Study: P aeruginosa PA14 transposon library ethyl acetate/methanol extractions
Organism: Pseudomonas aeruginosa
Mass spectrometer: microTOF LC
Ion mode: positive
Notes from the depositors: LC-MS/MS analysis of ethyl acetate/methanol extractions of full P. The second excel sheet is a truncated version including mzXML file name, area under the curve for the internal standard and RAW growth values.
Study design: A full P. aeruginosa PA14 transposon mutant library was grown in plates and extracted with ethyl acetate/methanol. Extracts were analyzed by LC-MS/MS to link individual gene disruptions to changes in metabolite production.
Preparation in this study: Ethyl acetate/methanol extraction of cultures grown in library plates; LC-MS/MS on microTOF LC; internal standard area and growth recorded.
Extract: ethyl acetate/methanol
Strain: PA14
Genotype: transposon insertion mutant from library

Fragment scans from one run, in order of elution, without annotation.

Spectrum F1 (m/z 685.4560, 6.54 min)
strong (>30%): 108.0875 267.9417 289.2044 311.3014 384.1448 385.1449 425.3462 495.2727 542.3288 551.3016 552.3048 608.3889 609.4008

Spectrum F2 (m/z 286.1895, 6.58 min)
strong (>30%): 175.0631 186.0543
medium (5-30%): 83.0845 146.0600 153.1242 158.0534 159.0727 162.0530 174.0572 176.0659 188.0924 189.0774 200.0638 212.1044 284.2886

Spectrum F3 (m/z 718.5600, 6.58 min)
strong (>30%): 577.5159
medium (5-30%): 81.0693 121.1008 125.0962 135.1203 164.1613 239.2319 265.2549 266.2574 308.2949 309.2917 313.2728 339.2853 575.4956 578.5184 579.5344
weak (<5%): 95.0915 163.1502 180.9439 216.0680 381.3019 411.2933

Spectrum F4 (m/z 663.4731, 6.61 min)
strong (>30%): 383.1390 439.2049 495.2636 496.2649 551.3214 552.3384 607.3876
medium (5-30%): 95.0855 147.1116 243.9646 251.0440 327.0722 363.2154 384.1406 385.1487 440.2101 441.2020 553.3340 608.3776 609.4152
weak (<5%): 361.1638 497.2389

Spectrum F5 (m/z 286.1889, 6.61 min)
strong (>30%): 175.0630 186.0587 200.0746 202.0891 284.2962
medium (5-30%): 146.0621 158.0619 159.0732 170.0612 187.0537 188.0672 189.0762 196.0815 198.0948 199.0919 201.0786

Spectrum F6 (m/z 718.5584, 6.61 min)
strong (>30%): 577.5170
medium (5-30%): 95.0855 97.0974 112.1273 135.1132 151.1513 167.1480 177.1660 179.1739 205.1907 221.2240 265.2471 280.1610 308.2957 313.2660 339.2893 551.3270 575.4921 578.5207 579.5112 580.5511 676.2562

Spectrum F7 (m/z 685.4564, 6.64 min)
strong (>30%): 147.1195 227.1412 237.2319 244.1446 384.1465 415.1821 426.3214 441.2024 609.4160 682.3824 683.4186 683.7197

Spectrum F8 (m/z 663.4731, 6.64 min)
strong (>30%): 439.2032 495.2581 551.3230
medium (5-30%): 147.1195 307.1109 327.0811 383.1388 384.1366 440.2028 496.2680 536.5132 552.3303 607.3904 608.3819 621.0580
weak (<5%): 163.0776 245.1210 360.1715 397.1728 441.2024 553.3348 609.3809

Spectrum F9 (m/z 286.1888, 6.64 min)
strong (>30%): 175.0624 186.0539 202.0868 284.2923
medium (5-30%): 146.0622 147.0660 162.0536 172.0789 174.0545 176.0819 187.0572 188.0718 189.0326 190.0769 198.0950 201.0847 214.0871 241.1554 250.0051 284.1979

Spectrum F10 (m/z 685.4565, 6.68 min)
strong (>30%): 85.1014 166.0871 177.1157 188.1139 275.1064 283.1786 377.1955 385.1474 440.2195 495.2702 496.2642 552.3234 607.4225 608.3945 609.3916 667.4921

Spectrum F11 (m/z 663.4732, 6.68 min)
strong (>30%): 495.2664 551.3300 607.3921
medium (5-30%): 197.2352 251.0549 327.0803 383.1458 392.7779 404.2551 439.2027 441.2066 496.2614 552.3326 553.3248 608.3937
weak (<5%): 148.1188 168.0149 221.1394 260.1753 307.1285 384.1414 440.2066

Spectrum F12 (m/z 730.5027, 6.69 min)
strong (>30%): 685.4383 686.4451 687.4599
medium (5-30%): 82.0714 181.2023 184.0794 211.1505 295.1441 400.7767 589.5073 592.5164 681.8890 727.4664
weak (<5%): 591.5556 686.7787 688.4509

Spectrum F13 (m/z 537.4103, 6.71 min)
strong (>30%): 217.1571 232.1835 367.2708 369.2042
medium (5-30%): 125.1395 154.0016 159.0814 397.1348 511.8954 530.3890

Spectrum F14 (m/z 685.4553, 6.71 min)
strong (>30%): 205.1909 306.1510 354.8086 396.3730 413.3011 497.2771 552.3223 552.4272 554.3464 568.2848 650.3860 681.3718 682.4717

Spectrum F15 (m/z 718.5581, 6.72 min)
strong (>30%): 577.5186 578.5215
medium (5-30%): 81.0696 83.0906 95.0856 99.1177 109.0995 121.0978 137.1287 149.1365 151.1515 239.2359 247.2431 265.2516 282.2778 296.3164 339.2872 495.2541 520.2068 575.5196 579.5360 583.7045

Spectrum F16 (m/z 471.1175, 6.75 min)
strong (>30%): 172.1149 311.2964 368.3507 369.3560
medium (5-30%): 85.0953 102.0902 147.0730 204.1004 214.1429 244.1339 286.0273 298.2284 312.2940 320.0451 328.3194 329.3334 394.3575 412.3868 468.4346 469.3517 469.4469

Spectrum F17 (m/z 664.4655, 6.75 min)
strong (>30%): 383.1339 439.1966 495.2659 551.3290 552.3218 607.3963
medium (5-30%): 144.0737 177.1116 210.1138 251.0502 286.1783 307.1090 327.0724 351.2632 384.1587 415.2597 425.3346 440.2069 441.1971 496.2628 608.3996 609.4009

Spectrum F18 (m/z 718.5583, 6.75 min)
strong (>30%): 577.5164 578.5196
medium (5-30%): 95.0855 97.1037 135.1207 143.1419 149.1285 165.1597 198.0500 239.2276 265.2571 282.2757 283.2850 284.2729 308.3043 313.2784 339.2894 340.2881 449.1637 575.5081 579.5303 715.3436

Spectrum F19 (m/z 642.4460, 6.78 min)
strong (>30%): 89.0622 107.0896 133.0836 159.0975 210.1140 221.1295 255.2326 261.1730 413.2751 421.2422 429.2746 457.3060 496.3394

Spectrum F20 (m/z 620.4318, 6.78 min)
strong (>30%): 133.0910 240.9577 242.9560 377.2195 409.1366 444.4753 477.3120 577.3301
medium (5-30%): 89.0622 168.9411 186.9526 265.1228 283.1828 286.1827 297.1179 314.1659 330.1241 378.2725 410.1519 420.2236 441.5372 578.3270

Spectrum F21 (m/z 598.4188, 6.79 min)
strong (>30%): 596.2907
medium (5-30%): 144.0815 188.1048 243.1690 260.1542 289.2166 296.2506 312.0793 327.1429 333.1834 335.0994 347.1660 367.1364 377.2148 386.3234 397.3761 422.3692 441.2368 481.2891 487.3067 497.2344 596.6075

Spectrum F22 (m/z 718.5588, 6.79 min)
strong (>30%): 577.5193
medium (5-30%): 95.0856 123.1227 137.1329 163.1509 178.1688 239.2419 247.2513 265.2578 266.2499 282.2784 295.2750 308.2928 321.2610 339.2951 385.2843 575.5117 576.4957 578.5234 579.5160 609.8311
weak (<5%): 283.2960

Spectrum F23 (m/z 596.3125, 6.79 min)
strong (>30%): 133.0910 144.0815 146.1239 175.0937 275.1059 300.0587 332.1887 377.2319 396.3984 425.3875 453.7145 497.3197 537.3939 547.3899 559.5813 579.3545 582.3654 594.4407

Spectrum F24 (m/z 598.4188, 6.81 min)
strong (>30%): 596.2974
medium (5-30%): 140.0099 175.0854 177.1070 193.1386 219.1869 334.1785 341.3595 348.2598 377.1950 391.1873 427.1250 497.2774 498.3014 499.3976 524.1398 540.3148 595.3055 595.9029

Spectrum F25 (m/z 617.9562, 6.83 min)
strong (>30%): 133.0837 177.1155 188.1049 224.9564 240.9577 309.2035 320.2281 484.8759 519.2480 537.3999 543.2759 544.3226 574.3107

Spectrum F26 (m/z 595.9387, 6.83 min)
strong (>30%): 89.0563 144.0740 217.1008 312.3047 333.2127 376.2919 391.1873 420.9298 497.2702 560.2604 593.5157

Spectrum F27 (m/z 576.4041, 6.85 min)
strong (>30%): 122.0992 147.1271 265.1537 303.1579 313.1608 349.1757 361.1274 456.4199 538.3303 574.4395

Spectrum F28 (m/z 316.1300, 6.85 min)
strong (>30%): 107.0447 260.0572 262.0525 314.2114
medium (5-30%): 126.0108 146.0621 149.0974 154.0170 163.1181 175.0674 187.0483 189.1639 196.0726 197.0824 217.0347 238.1161 261.0623 272.0550 273.0584 300.0883 300.2300 301.2260

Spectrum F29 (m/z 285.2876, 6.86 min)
strong (>30%): 175.0608 186.0550 188.0742
medium (5-30%): 146.0595 147.0669 156.0808 158.0619 174.0493 176.0733 187.0528 216.0967

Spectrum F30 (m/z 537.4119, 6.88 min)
strong (>30%): 260.1641 304.1685 328.3193 355.3845 369.2074 391.2116 421.4651 434.1874 481.1344 493.3326 534.3295 534.8213
